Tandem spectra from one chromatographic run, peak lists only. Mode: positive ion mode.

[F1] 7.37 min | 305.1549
147.1142, int 5
163.0310, int 6
167.0659, int 5
224.7678, int 6
240.9876, int 6
243.0343, int 7
244.2303, int 6
248.9466, int 6
260.8171, int 6
262.7106, int 6
263.9079, int 5
265.9011, int 5
271.1684, int 5
278.0119, int 9
299.8325, int 6
305.1559, int 100

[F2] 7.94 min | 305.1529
151.0081, int 13
161.1027, int 10
165.0652, int 9
216.1301, int 8
248.8710, int 9
250.9003, int 9
255.8871, int 11
256.8241, int 8
263.8989, int 5
263.9571, int 11
281.9125, int 19
282.8947, int 9
284.1448, int 8
286.2859, int 10
286.9228, int 13
303.1689, int 11
303.2365, int 8
305.1567, int 100

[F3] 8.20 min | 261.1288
45.9243, int 9
46.9387, int 6
97.8716, int 6
153.1171, int 6
173.9259, int 7
195.9930, int 6
219.0448, int 9
219.9323, int 6
226.1297, int 5
236.8336, int 8
244.9920, int 7
259.1475, int 9
261.1298, int 100

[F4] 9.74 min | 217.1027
70.0337, int 6
95.9554, int 6
119.0513, int 7
129.0899, int 7
143.0956, int 7
153.1221, int 6
169.9928, int 6
180.1438, int 6
188.0123, int 8
195.7648, int 5
197.1569, int 6
210.8631, int 6
217.1042, int 100

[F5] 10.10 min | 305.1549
178.9790, int 8
183.1786, int 9
194.9334, int 7
208.8917, int 7
237.8866, int 8
245.1179, int 7
245.8882, int 7
262.8561, int 7
265.8624, int 7
280.8678, int 8
281.9086, int 9
291.1700, int 8
303.1204, int 5
305.1570, int 100

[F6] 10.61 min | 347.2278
117.0834, int 3
136.1374, int 3
137.0539, int 3
137.1168, int 3
176.2173, int 3
182.8548, int 3
192.1035, int 4
192.9347, int 3
249.9110, int 4
256.8428, int 3
258.7890, int 3
261.9846, int 5
281.1061, int 3
282.9880, int 3
288.8743, int 3
289.7816, int 4
303.6972, int 4
305.8748, int 3
309.6993, int 4
315.9619, int 4
344.7767, int 3
347.2303, int 100

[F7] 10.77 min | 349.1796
163.0356, int 9
189.0371, int 9
199.0843, int 9
222.9892, int 7
228.0644, int 8
263.7108, int 13
275.8879, int 8
280.8724, int 8
283.9529, int 8
287.8871, int 10
291.2130, int 10
296.7070, int 8
311.3072, int 7
315.1732, int 7
327.2798, int 10
327.9030, int 9
329.3174, int 12
333.9204, int 9
347.1458, int 8
347.2291, int 31
347.2956, int 6
349.1820, int 100

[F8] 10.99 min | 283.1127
48.0318, int 6
95.0859, int 5
97.9859, int 6
113.9622, int 5
121.0993, int 5
139.1190, int 6
164.0716, int 5
164.9370, int 6
169.0133, int 5
190.9273, int 6
190.9685, int 7
193.1061, int 6
210.9296, int 5
211.0568, int 31
221.0675, int 7
233.8781, int 5
233.8994, int 5
235.2590, int 7
241.1476, int 5
249.1029, int 5
281.0942, int 9
283.1133, int 100

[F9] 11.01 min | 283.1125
111.0489, int 6
111.0761, int 5
133.0895, int 11
139.0038, int 6
169.9330, int 7
178.0926, int 5
210.8658, int 6
211.0590, int 27
212.0582, int 5
213.0477, int 4
217.1079, int 6
227.8809, int 5
251.0478, int 5
255.8832, int 7
281.1053, int 5
281.1725, int 6
283.1139, int 100

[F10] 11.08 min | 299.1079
122.0540, int 6
128.9477, int 7
150.1983, int 7
159.9652, int 7
165.2134, int 7
201.8742, int 9
208.9429, int 7
211.0534, int 8
212.8623, int 8
213.1353, int 7
236.0078, int 6
237.9105, int 7
257.2446, int 8
264.1736, int 7
277.8588, int 6
281.0429, int 8
281.9798, int 9
282.1719, int 8
283.1423, int 6
286.0467, int 6
297.2047, int 11
299.1100, int 100

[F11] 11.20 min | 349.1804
111.1160, int 8
153.0187, int 11
197.1260, int 9
201.1310, int 12
211.0508, int 9
219.8586, int 8
249.1529, int 8
295.7065, int 10
297.9972, int 8
302.8094, int 9
302.9272, int 7
311.3157, int 7
318.3185, int 11
327.7154, int 11
330.2641, int 7
331.9777, int 7
333.0479, int 7
345.8599, int 8
347.2140, int 7
349.1844, int 100

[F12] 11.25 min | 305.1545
127.8829, int 6
135.9098, int 6
163.8957, int 8
179.2153, int 9
221.0112, int 6
235.9891, int 7
246.1244, int 7
251.9065, int 8
261.0350, int 9
261.1636, int 9
263.9080, int 15
280.8590, int 9
288.2621, int 9
303.1284, int 8
305.1541, int 100

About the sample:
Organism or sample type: Peltigera hymenina (lichen)
Instrument: maXis
Extract: 50:50 acetonitrile/water
Material: lichen surface scrape
Method: UHPLC C18, Maxis Q-TOF, positive ESI
Data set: Peltigera sp Lichen Average Surface Scrape
